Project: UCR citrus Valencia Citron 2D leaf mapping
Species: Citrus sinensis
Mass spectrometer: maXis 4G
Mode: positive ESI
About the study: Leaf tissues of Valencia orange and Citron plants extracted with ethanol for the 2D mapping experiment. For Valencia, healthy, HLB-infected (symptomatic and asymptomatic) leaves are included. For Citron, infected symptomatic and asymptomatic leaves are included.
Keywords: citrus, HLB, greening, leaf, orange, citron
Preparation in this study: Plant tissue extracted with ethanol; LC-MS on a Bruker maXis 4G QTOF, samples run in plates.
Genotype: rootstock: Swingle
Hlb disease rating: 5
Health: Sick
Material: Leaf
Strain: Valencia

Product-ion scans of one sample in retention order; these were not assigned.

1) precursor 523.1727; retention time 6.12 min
265.0829 : 100%; 266.0884 : 12%; 281.0770 : 17%; 282.0882 : 2%; 287.0779 : 2%; 296.0818 : 3%; 299.0874 : 7%; 401.1107 : 4%; 416.1193 : 4%; 521.1580 : 2%

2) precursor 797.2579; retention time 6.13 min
281.0787 : 100%; 282.0807 : 10%; 299.0892 : 30%; 300.0924 : 4%; 539.1691 : 29%; 540.1698 : 8%

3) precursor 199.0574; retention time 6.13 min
122.9524 : 6%; 126.0393 : 6%; 135.0015 : 12%; 140.9564 : 8%; 158.0351 : 6%; 158.9670 : 7%; 163.0351 : 10%; 165.0554 : 6%; 167.0327 : 11%; 170.0213 : 7%; 171.0797 : 7%; 172.0475 : 6%; 174.9499 : 7%; 174.9759 : 54%; 175.9550 : 9%; 176.0425 : 93%; 176.9788 : 37%; 177.9677 : 6%; 178.0634 : 7%; 179.0474 : 10%; 185.0486 : 100%; 185.2247 : 10%; 188.0498 : 6%; 190.9638 : 10%; 192.9927 : 5%; 194.0517 : 36%; 197.0556 : 20%; 199.0549 : 7%

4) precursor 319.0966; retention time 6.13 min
95.0758 : 8%; 135.0183 : 9%; 152.9532 : 9%; 153.0402 : 10%; 167.0302 : 13%; 170.9689 : 8%; 177.0478 : 9%; 189.0538 : 22%; 193.2441 : 12%; 198.0646 : 9%; 205.0516 : 23%; 217.0880 : 10%; 230.0573 : 13%; 259.0952 : 52%; 260.1045 : 17%; 274.9981 : 19%; 278.0222 : 10%; 278.0673 : 10%; 281.0790 : 87%; 281.7939 : 12%; 287.0740 : 29%; 288.0583 : 11%; 296.0807 : 100%; 296.3127 : 15%; 297.0815 : 16%; 299.0914 : 26%; 305.0894 : 98%; 315.0630 : 17%

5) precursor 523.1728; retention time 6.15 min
80.9471 : 5%; 117.9977 : 5%; 234.1722 : 4%; 259.0963 : 5%; 263.1882 : 6%; 265.0841 : 100%; 265.2057 : 5%; 266.0824 : 14%; 267.1078 : 7%; 281.0798 : 21%; 282.0821 : 6%; 285.1044 : 5%; 287.0790 : 5%; 299.0803 : 5%; 324.1602 : 5%; 336.1504 : 5%; 357.0362 : 6%; 370.8952 : 5%; 400.8206 : 5%; 454.2231 : 4%; 468.4945 : 6%; 469.9405 : 4%; 477.9794 : 5%; 498.4880 : 5%; 507.4915 : 17%; 507.9913 : 5%; 508.5050 : 5%; 510.5032 : 5%

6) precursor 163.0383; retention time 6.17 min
107.0842 : 6%; 115.9520 : 7%; 119.0496 : 4%; 120.0506 : 11%; 134.0947 : 8%; 139.9678 : 6%; 141.0281 : 10%; 141.0524 : 5%; 148.8405 : 6%; 150.0066 : 8%; 157.9882 : 5%; 160.0340 : 5%; 163.0383 : 100%

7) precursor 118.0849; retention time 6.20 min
78.9860 : 6%; 113.0409 : 7%; 118.0852 : 100%

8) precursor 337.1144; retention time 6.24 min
89.8967 : 1%; 99.9873 : 1%; 125.0140 : 31%; 126.0168 : 3%; 127.0116 : 6%; 128.0643 : 1%; 129.0644 : 1%; 134.0135 : 2%; 142.0200 : 1%; 155.0541 : 1%; 163.0305 : 1%; 163.1492 : 1%; 173.9285 : 1%; 194.0465 : 4%; 224.1728 : 1%; 229.0815 : 1%; 233.2390 : 1%; 247.1371 : 1%; 269.1151 : 1%; 295.9229 : 2%; 303.8689 : 1%; 307.9011 : 1%; 310.0634 : 1%; 321.9224 : 1%; 325.9965 : 1%; 335.2095 : 2%; 335.2620 : 3%; 337.1187 : 100%

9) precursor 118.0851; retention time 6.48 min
106.0456 : 13%; 113.0008 : 5%; 118.0839 : 100%

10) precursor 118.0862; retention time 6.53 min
96.9997 : 8%; 118.0863 : 100%

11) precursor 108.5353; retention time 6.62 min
98.0954 : 5%; 98.5111 : 100%

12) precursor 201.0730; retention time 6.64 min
126.0789 : 14%; 146.9613 : 20%; 149.0903 : 9%; 151.0409 : 19%; 156.9758 : 26%; 158.0296 : 13%; 158.9650 : 24%; 161.0109 : 13%; 167.0873 : 32%; 169.0551 : 21%; 176.0417 : 22%; 176.9599 : 16%; 176.9800 : 31%; 177.9965 : 11%; 178.0572 : 100%; 178.9738 : 14%; 185.0972 : 10%; 186.0891 : 19%; 187.0628 : 66%; 194.9906 : 84%; 196.9017 : 19%; 198.0702 : 14%; 201.0744 : 68%

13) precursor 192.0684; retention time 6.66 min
145.0655 : 5%; 145.1041 : 5%; 148.0451 : 6%; 149.0306 : 7%; 152.0580 : 13%; 160.0554 : 9%; 169.0494 : 18%; 170.9601 : 4%; 173.0956 : 5%; 178.0568 : 100%; 181.0146 : 6%; 181.0658 : 6%; 187.0455 : 14%; 187.0642 : 45%; 189.0535 : 6%; 190.0675 : 35%

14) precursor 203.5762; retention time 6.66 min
128.0320 : 5%; 133.0497 : 6%; 142.0322 : 9%; 149.0383 : 11%; 151.0413 : 4%; 159.0370 : 3%; 160.0434 : 4%; 160.9964 : 3%; 168.0578 : 4%; 169.0287 : 3%; 169.0513 : 15%; 178.0573 : 100%; 178.1941 : 4%; 179.0559 : 7%; 180.7776 : 4%; 181.0679 : 5%; 187.0317 : 5%; 187.0623 : 58%; 188.0632 : 7%; 190.0639 : 17%; 192.0665 : 9%; 192.2332 : 5%; 199.0772 : 5%; 200.9467 : 4%; 201.0727 : 66%

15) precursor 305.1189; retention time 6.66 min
155.0863 : 5%; 187.0576 : 4%; 205.0143 : 5%; 209.0029 : 4%; 215.0404 : 6%; 220.0696 : 5%; 229.0904 : 8%; 238.0688 : 4%; 239.0762 : 6%; 245.1175 : 33%; 246.1239 : 8%; 251.0197 : 7%; 253.0819 : 4%; 266.0682 : 4%; 267.1003 : 27%; 269.0315 : 5%; 273.1012 : 5%; 276.0894 : 10%; 282.1004 : 20%; 282.3220 : 4%; 282.3451 : 5%; 284.1020 : 7%; 285.1069 : 12%; 290.1747 : 4%; 291.1058 : 100%; 295.1069 : 4%; 300.1090 : 4%; 303.1331 : 4%

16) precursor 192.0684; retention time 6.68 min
125.0022 : 8%; 126.9487 : 11%; 133.9333 : 10%; 135.0440 : 17%; 137.0460 : 14%; 143.0474 : 10%; 149.9544 : 7%; 150.0273 : 12%; 156.0591 : 10%; 159.0364 : 10%; 169.0513 : 16%; 170.9661 : 14%; 176.0251 : 11%; 178.0564 : 100%; 179.0496 : 21%; 181.0649 : 18%; 182.0825 : 13%; 187.0607 : 23%; 188.7746 : 9%; 190.0417 : 13%; 190.0651 : 25%; 192.0657 : 35%

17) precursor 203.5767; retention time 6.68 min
116.9708 : 8%; 128.0625 : 14%; 131.0291 : 7%; 131.0511 : 7%; 147.0393 : 6%; 148.0483 : 8%; 151.0377 : 7%; 160.1230 : 5%; 161.0346 : 20%; 175.1466 : 7%; 177.0490 : 8%; 178.0579 : 100%; 180.0088 : 8%; 180.9802 : 6%; 182.0495 : 18%; 182.9393 : 10%; 186.9372 : 6%; 187.0368 : 7%; 187.0631 : 71%; 188.8840 : 6%; 189.0571 : 6%; 190.9925 : 6%; 191.0374 : 7%; 192.0398 : 10%; 192.0621 : 23%; 199.0319 : 9%; 199.0716 : 19%; 201.0735 : 76%

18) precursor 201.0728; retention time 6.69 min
102.0921 : 33%; 115.9724 : 27%; 117.9498 : 34%; 122.9466 : 27%; 125.0509 : 31%; 146.9568 : 33%; 148.0137 : 30%; 150.9523 : 14%; 154.0285 : 35%; 155.9697 : 31%; 156.9807 : 40%; 158.9461 : 22%; 158.9675 : 27%; 160.0353 : 34%; 175.0742 : 30%; 176.9819 : 100%; 177.0472 : 27%; 178.0544 : 37%; 179.0188 : 40%; 181.9822 : 20%; 187.0576 : 39%; 190.1862 : 28%; 192.0389 : 33%; 192.9099 : 28%; 194.9778 : 22%; 195.0578 : 36%; 198.0619 : 33%; 199.0646 : 20%

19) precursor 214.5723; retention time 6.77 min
84.9601 : 15%; 107.0792 : 11%; 128.0635 : 11%; 131.9238 : 8%; 132.9005 : 8%; 133.0395 : 14%; 144.0566 : 10%; 152.0314 : 11%; 155.0859 : 7%; 168.0637 : 10%; 170.0465 : 22%; 173.0346 : 24%; 173.0921 : 8%; 174.0200 : 9%; 179.0423 : 20%; 179.1403 : 11%; 182.0474 : 9%; 183.0845 : 8%; 184.0491 : 17%; 190.9631 : 12%; 191.0154 : 11%; 193.0597 : 11%; 193.9532 : 12%; 199.1045 : 9%; 203.0621 : 47%; 203.9409 : 8%; 212.0700 : 100%; 212.9514 : 7%

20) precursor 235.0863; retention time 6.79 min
146.0955 : 22%; 168.9763 : 13%; 177.0417 : 12%; 191.9392 : 25%; 200.9448 : 19%; 201.0443 : 18%; 203.0110 : 18%; 203.0634 : 85%; 203.9362 : 30%; 204.1448 : 20%; 207.0286 : 16%; 212.0694 : 100%; 213.9175 : 18%; 213.9456 : 27%; 214.0639 : 17%; 217.0717 : 48%; 221.0730 : 34%; 224.0741 : 50%; 226.0718 : 22%; 226.2819 : 23%; 232.0036 : 18%

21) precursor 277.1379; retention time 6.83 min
79.0528 : 3%; 81.0692 : 4%; 82.0701 : 3%; 83.0052 : 3%; 91.0369 : 3%; 93.0729 : 4%; 96.0176 : 3%; 120.0249 : 3%; 131.0014 : 5%; 149.0168 : 6%; 156.0360 : 31%; 157.0371 : 3%; 159.0018 : 3%; 167.0186 : 6%; 191.0241 : 4%; 196.1119 : 3%; 203.0333 : 3%; 221.1117 : 4%; 225.9506 : 3%; 229.9908 : 4%; 234.9503 : 7%; 235.9500 : 3%; 236.9343 : 4%; 245.0470 : 5%; 251.9467 : 3%; 254.9664 : 3%; 257.9514 : 3%; 277.1375 : 100%

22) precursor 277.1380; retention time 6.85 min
79.0519 : 1%; 81.0687 : 1%; 107.0866 : 1%; 109.0997 : 1%; 111.0201 : 1%; 121.1020 : 1%; 124.0300 : 1%; 131.0008 : 5%; 133.1031 : 1%; 147.0313 : 2%; 149.0120 : 3%; 156.0349 : 16%; 158.9955 : 1%; 165.0414 : 2%; 167.0248 : 3%; 177.0078 : 1%; 185.0218 : 1%; 191.0221 : 2%; 195.0155 : 1%; 203.0222 : 1%; 209.0318 : 1%; 217.0380 : 1%; 227.0203 : 1%; 229.9920 : 1%; 234.9502 : 1%; 252.9407 : 1%; 275.0728 : 1%; 277.1387 : 100%

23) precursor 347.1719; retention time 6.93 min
85.0285 : 5%; 99.9799 : 4%; 126.0558 : 5%; 127.0367 : 5%; 131.0009 : 7%; 143.0809 : 4%; 149.0171 : 5%; 155.0296 : 4%; 156.0329 : 7%; 165.0429 : 5%; 168.0417 : 6%; 182.0325 : 5%; 219.0202 : 5%; 221.0348 : 7%; 228.0502 : 6%; 237.0602 : 9%; 253.9183 : 6%; 266.1431 : 9%; 275.1562 : 6%; 278.7880 : 6%; 293.0582 : 6%; 295.1342 : 4%; 311.0705 : 5%; 313.2017 : 6%; 316.8612 : 4%; 321.0431 : 4%; 328.8610 : 5%; 347.1714 : 100%

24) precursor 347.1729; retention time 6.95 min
102.9718 : 12%; 147.0289 : 8%; 156.0373 : 37%; 177.1259 : 9%; 187.1115 : 9%; 194.1260 : 8%; 195.0872 : 11%; 198.8842 : 8%; 204.0494 : 10%; 216.0340 : 9%; 235.8910 : 10%; 243.1261 : 15%; 254.9380 : 9%; 262.0277 : 8%; 266.1569 : 15%; 279.8738 : 12%; 286.8880 : 10%; 293.0486 : 18%; 310.1972 : 8%; 311.0639 : 14%; 312.1358 : 11%; 313.1016 : 8%; 325.1870 : 16%; 330.8244 : 8%; 330.8858 : 10%; 335.1333 : 8%; 345.2441 : 9%; 347.1727 : 100%

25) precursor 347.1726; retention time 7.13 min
85.0255 : 5%; 94.9949 : 7%; 131.0044 : 10%; 156.0375 : 15%; 158.9982 : 6%; 167.0236 : 6%; 171.0054 : 6%; 218.0478 : 6%; 228.0516 : 6%; 237.0640 : 15%; 263.1626 : 6%; 266.9078 : 5%; 279.1194 : 8%; 290.9189 : 9%; 299.9524 : 5%; 302.8667 : 5%; 311.0437 : 6%; 313.1896 : 5%; 316.8987 : 7%; 320.9057 : 6%; 324.8918 : 7%; 326.1415 : 5%; 327.1693 : 5%; 330.0851 : 6%; 331.2160 : 6%; 341.1762 : 7%; 345.1722 : 5%; 347.1721 : 100%

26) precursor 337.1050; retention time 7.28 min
86.1034 : 12%; 107.0831 : 10%; 118.9660 : 10%; 119.0601 : 12%; 151.1132 : 14%; 164.0584 : 10%; 177.0813 : 10%; 195.0552 : 14%; 217.0108 : 10%; 238.7847 : 12%; 239.1098 : 10%; 255.0998 : 11%; 261.1482 : 11%; 268.9224 : 9%; 274.1196 : 13%; 281.1544 : 12%; 285.1635 : 13%; 286.1529 : 9%; 295.2418 : 9%; 296.1838 : 13%; 311.9239 : 12%; 313.2250 : 9%; 314.1835 : 17%; 314.6790 : 16%; 315.1870 : 17%; 321.1089 : 16%; 323.6895 : 34%; 337.1055 : 100%

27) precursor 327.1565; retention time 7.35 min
161.1293 : 28%; 167.0255 : 29%; 199.0747 : 33%; 203.0366 : 60%; 208.0931 : 34%; 229.0835 : 35%; 239.0748 : 59%; 241.0442 : 78%; 242.1608 : 41%; 245.0718 : 30%; 253.0571 : 32%; 258.1111 : 31%; 259.0971 : 40%; 262.9048 : 33%; 263.1450 : 30%; 271.0932 : 100%; 272.1473 : 39%; 277.1703 : 62%; 285.1063 : 41%; 288.8968 : 35%; 289.2338 : 33%; 293.8833 : 29%; 293.9203 : 28%; 297.1210 : 45%; 302.1082 : 42%; 305.0798 : 37%; 305.6821 : 31%; 323.1816 : 35%

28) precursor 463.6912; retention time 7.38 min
84.0440 : 15%; 110.0603 : 9%; 130.0500 : 36%; 139.1159 : 6%; 161.1297 : 10%; 238.1354 : 7%; 243.0468 : 11%; 243.0911 : 6%; 289.0408 : 7%; 303.1165 : 6%; 335.2541 : 26%; 336.2642 : 10%; 337.0554 : 5%; 345.2245 : 7%; 351.2013 : 6%; 375.3495 : 6%; 377.7623 : 5%; 383.1586 : 10%; 394.3449 : 5%; 394.6696 : 6%; 426.1749 : 18%; 431.1867 : 7%; 448.8295 : 9%; 455.1763 : 8%; 459.2189 : 15%; 460.2136 : 11%; 461.2371 : 10%; 463.6950 : 100%

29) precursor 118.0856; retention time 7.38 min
87.5264 : 5%; 118.0848 : 100%

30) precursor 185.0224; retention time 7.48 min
118.9651 : 8%; 129.0482 : 11%; 143.1682 : 17%; 143.9623 : 10%; 143.9938 : 13%; 145.0201 : 13%; 155.0860 : 8%; 162.0096 : 14%; 168.9508 : 11%; 170.0430 : 100%; 174.9694 : 21%; 175.9712 : 8%; 178.9902 : 9%; 179.0479 : 28%; 180.0202 : 9%; 181.0196 : 6%; 181.9474 : 9%

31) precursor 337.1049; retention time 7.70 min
82.0662 : 6%; 89.0582 : 7%; 111.0428 : 6%; 159.1168 : 9%; 182.9876 : 4%; 212.0825 : 11%; 214.0335 : 5%; 229.2780 : 6%; 234.9943 : 6%; 261.7661 : 6%; 270.8804 : 7%; 279.1832 : 7%; 283.0349 : 7%; 291.0792 : 9%; 294.9090 : 6%; 297.2052 : 8%; 307.9538 : 6%; 308.8957 : 14%; 316.8856 : 5%; 319.9360 : 7%; 330.9215 : 5%; 337.1029 : 100%

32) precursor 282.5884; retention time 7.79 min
141.0292 : 6%; 159.0364 : 7%; 160.1021 : 5%; 177.0478 : 6%; 182.0733 : 8%; 187.0515 : 9%; 193.9474 : 5%; 197.0924 : 8%; 200.0434 : 6%; 210.0675 : 16%; 212.1047 : 7%; 213.0228 : 8%; 222.1433 : 7%; 241.0634 : 6%; 247.0568 : 6%; 249.0676 : 5%; 252.9139 : 7%; 257.0544 : 5%; 261.9128 : 7%; 262.0748 : 31%; 262.8329 : 6%; 263.2047 : 6%; 267.0868 : 7%; 269.9184 : 6%; 271.0808 : 100%; 272.0869 : 23%; 275.1513 : 6%; 280.0831 : 32%

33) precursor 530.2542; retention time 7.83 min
175.0340 : 12%; 176.9953 : 19%; 177.0535 : 13%; 189.0537 : 100%; 190.0585 : 14%; 201.0480 : 11%; 203.0699 : 46%; 229.0883 : 32%; 265.2443 : 11%; 269.1144 : 17%; 301.1367 : 33%; 332.9919 : 13%; 335.9096 : 11%; 339.2823 : 25%; 377.1089 : 31%; 389.8417 : 11%; 391.2848 : 11%; 398.8586 : 17%; 400.4545 : 12%; 406.0067 : 11%; 415.4576 : 13%; 442.2050 : 16%; 473.2990 : 11%; 485.1970 : 86%; 486.1901 : 34%; 487.2124 : 14%; 520.0273 : 13%; 528.1504 : 11%

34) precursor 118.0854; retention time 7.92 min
108.0361 : 5%; 118.0859 : 100%

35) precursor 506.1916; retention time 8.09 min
202.1004 : 8%; 248.1472 : 9%; 265.0312 : 9%; 265.0832 : 46%; 266.0857 : 11%; 266.1509 : 16%; 267.0682 : 9%; 269.9466 : 7%; 275.1541 : 7%; 275.1790 : 8%; 288.8958 : 8%; 299.0876 : 9%; 338.3210 : 8%; 354.1976 : 8%; 371.7510 : 10%; 380.8857 : 8%; 404.8226 : 9%; 415.1952 : 8%; 416.2065 : 8%; 421.2198 : 13%; 426.5208 : 9%; 434.1967 : 9%; 451.2057 : 9%; 451.8250 : 9%; 476.3096 : 10%; 490.4876 : 9%; 504.1650 : 8%; 506.1967 : 100%

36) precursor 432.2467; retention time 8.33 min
85.0293 : 10%; 109.1019 : 11%; 121.0995 : 13%; 156.9954 : 11%; 202.0450 : 11%; 215.0325 : 13%; 229.0655 : 10%; 250.0166 : 13%; 253.1311 : 17%; 255.0911 : 13%; 269.1049 : 20%; 271.9325 : 15%; 278.8988 : 16%; 280.8199 : 10%; 317.1691 : 15%; 335.1867 : 21%; 347.8779 : 16%; 349.1794 : 11%; 357.1515 : 11%; 360.1698 : 24%; 361.9187 : 11%; 364.8597 : 14%; 367.1719 : 33%; 368.9023 : 18%; 375.0127 : 14%; 378.7869 : 16%; 385.1958 : 25%; 432.2414 : 100%

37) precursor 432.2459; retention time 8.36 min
109.1028 : 5%; 173.1174 : 4%; 183.0396 : 4%; 217.0813 : 5%; 226.9489 : 7%; 229.0750 : 6%; 246.0051 : 4%; 254.0905 : 4%; 259.1063 : 5%; 269.1095 : 4%; 287.1144 : 6%; 331.9132 : 5%; 333.1670 : 6%; 335.1887 : 9%; 335.2516 : 5%; 341.7448 : 6%; 349.0331 : 4%; 354.8390 : 4%; 360.1752 : 4%; 367.1721 : 15%; 374.8817 : 5%; 378.8485 : 4%; 389.9084 : 5%; 394.1606 : 5%; 404.8680 : 4%; 409.4449 : 4%; 417.1140 : 7%; 432.2460 : 100%

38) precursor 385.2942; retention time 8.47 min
119.0809 : 8%; 161.1319 : 7%; 177.0914 : 6%; 185.0235 : 8%; 204.0263 : 10%; 212.9273 : 7%; 245.0821 : 10%; 265.9095 : 11%; 288.0737 : 7%; 290.9629 : 6%; 292.9115 : 11%; 296.1784 : 6%; 313.2473 : 9%; 314.9030 : 8%; 320.0140 : 13%; 331.0225 : 8%; 339.0418 : 7%; 339.3821 : 8%; 340.0922 : 10%; 340.2238 : 6%; 345.2447 : 8%; 346.4054 : 14%; 366.1201 : 10%; 367.0403 : 8%; 369.3754 : 13%; 379.0796 : 6%; 383.3232 : 7%; 385.2907 : 100%

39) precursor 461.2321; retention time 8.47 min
105.0323 : 14%; 155.0117 : 13%; 158.9986 : 12%; 200.0715 : 15%; 240.1961 : 12%; 263.0967 : 26%; 269.1031 : 13%; 269.1863 : 15%; 281.1075 : 17%; 282.8624 : 21%; 299.1176 : 37%; 318.8456 : 17%; 322.1219 : 18%; 323.1249 : 14%; 329.8523 : 12%; 332.1200 : 16%; 358.8584 : 12%; 359.8799 : 19%; 372.8629 : 13%; 375.8147 : 15%; 386.8545 : 12%; 391.2136 : 13%; 410.7122 : 12%; 427.3528 : 15%; 428.8407 : 14%; 434.3549 : 14%; 444.4249 : 12%; 461.2299 : 100%

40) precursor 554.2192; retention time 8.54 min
139.0821 : 4%; 239.0599 : 3%; 240.0721 : 3%; 252.1114 : 3%; 262.0526 : 3%; 269.0733 : 6%; 280.0530 : 4%; 281.0663 : 3%; 282.0732 : 4%; 292.0998 : 3%; 295.0761 : 3%; 308.1701 : 3%; 310.0784 : 8%; 310.1060 : 35%; 311.1117 : 7%; 335.8318 : 3%; 338.1006 : 35%; 339.1076 : 9%; 340.1172 : 4%; 363.7092 : 3%; 369.0400 : 4%; 484.7955 : 3%; 494.1678 : 3%; 506.1663 : 3%; 509.9099 : 3%; 519.3033 : 3%; 529.0051 : 3%; 554.2212 : 100%

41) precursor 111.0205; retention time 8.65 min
85.1142 : 37%; 87.0038 : 47%; 89.0006 : 28%; 96.0067 : 28%; 97.0107 : 100%; 99.0205 : 36%; 102.0349 : 27%; 105.0124 : 33%; 106.0141 : 78%; 109.0177 : 12%; 111.0216 : 35%

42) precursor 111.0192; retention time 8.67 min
87.0040 : 100%; 88.0065 : 26%; 88.0258 : 22%; 96.0138 : 21%; 97.0072 : 54%; 97.0280 : 20%; 98.0059 : 26%; 99.0120 : 23%; 100.0100 : 15%; 101.9433 : 13%; 106.0155 : 46%

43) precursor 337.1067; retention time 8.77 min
93.0680 : 12%; 99.9883 : 10%; 195.0472 : 10%; 218.8613 : 8%; 231.0506 : 9%; 235.2436 : 7%; 236.0877 : 13%; 253.0719 : 7%; 266.9433 : 11%; 269.9186 : 14%; 285.1680 : 15%; 286.8640 : 7%; 286.9026 : 12%; 297.3402 : 7%; 297.9064 : 11%; 300.9215 : 11%; 301.9571 : 11%; 302.0905 : 19%; 305.6813 : 10%; 308.9323 : 21%; 315.0852 : 19%; 315.7392 : 15%; 319.3031 : 8%; 320.1794 : 28%; 325.1754 : 11%; 335.1344 : 9%; 335.2522 : 10%; 337.1046 : 100%

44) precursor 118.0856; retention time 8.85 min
76.9312 : 9%; 91.0584 : 12%; 97.0079 : 8%; 118.0842 : 100%

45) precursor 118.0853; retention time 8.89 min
116.9729 : 13%; 117.9586 : 10%; 117.9791 : 4%; 118.0854 : 100%

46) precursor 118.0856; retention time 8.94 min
76.9335 : 21%; 118.0845 : 100%

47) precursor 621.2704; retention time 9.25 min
169.0852 : 5%; 204.1346 : 5%; 229.0856 : 11%; 267.8221 : 4%; 371.8197 : 5%; 418.8161 : 5%; 419.1664 : 5%; 423.2586 : 4%; 433.2036 : 5%; 434.2070 : 7%; 446.2068 : 6%; 447.2165 : 7%; 455.9852 : 5%; 459.1763 : 7%; 460.2211 : 5%; 461.1989 : 12%; 475.2290 : 8%; 510.2115 : 6%; 519.2389 : 15%; 521.2668 : 5%; 533.2205 : 5%; 547.2302 : 7%; 549.2453 : 8%; 577.3093 : 5%; 593.2812 : 11%; 600.4428 : 5%; 618.3873 : 5%; 621.2733 : 100%

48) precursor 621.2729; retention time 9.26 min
168.0781 : 3%; 194.9736 : 2%; 270.9409 : 2%; 281.1015 : 2%; 289.2848 : 3%; 378.3473 : 3%; 381.9526 : 3%; 403.8356 : 3%; 431.1708 : 3%; 433.1827 : 4%; 447.8960 : 2%; 463.2571 : 3%; 475.2179 : 5%; 475.2427 : 4%; 475.4793 : 3%; 487.2131 : 3%; 519.2363 : 4%; 521.2520 : 5%; 534.2100 : 3%; 536.0466 : 3%; 547.2324 : 4%; 548.2619 : 5%; 558.2914 : 2%; 580.9294 : 3%; 593.2751 : 3%; 594.2808 : 3%; 619.4042 : 3%; 621.2736 : 100%

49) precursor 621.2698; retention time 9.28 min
330.8905 : 6%; 342.3714 : 5%; 360.8764 : 5%; 413.2975 : 7%; 418.2130 : 5%; 428.8345 : 5%; 433.2034 : 5%; 433.2322 : 6%; 447.2182 : 8%; 459.8410 : 5%; 467.2191 : 5%; 467.3259 : 5%; 469.7118 : 6%; 475.2112 : 6%; 487.3078 : 7%; 488.2021 : 5%; 489.1897 : 5%; 495.7506 : 6%; 502.1994 : 5%; 519.2326 : 10%; 521.2454 : 9%; 540.0040 : 6%; 546.3655 : 5%; 548.2435 : 8%; 549.2502 : 7%; 550.2501 : 5%; 593.2831 : 8%; 621.2708 : 100%

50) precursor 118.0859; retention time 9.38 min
95.9370 : 5%; 118.0871 : 100%

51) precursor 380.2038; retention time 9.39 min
145.1006 : 9%; 161.1262 : 10%; 185.0583 : 10%; 203.0594 : 11%; 207.1270 : 9%; 230.9412 : 11%; 231.0921 : 9%; 250.1009 : 10%; 255.1154 : 10%; 257.0802 : 10%; 258.0961 : 15%; 261.2187 : 9%; 281.1056 : 42%; 288.8462 : 10%; 299.1144 : 48%; 307.8668 : 9%; 313.1410 : 42%; 314.1790 : 13%; 317.1816 : 13%; 330.8877 : 9%; 335.1884 : 16%; 335.2502 : 9%; 335.3632 : 10%; 336.0616 : 14%; 337.1479 : 9%; 355.8105 : 9%; 358.3820 : 11%; 380.2029 : 100%
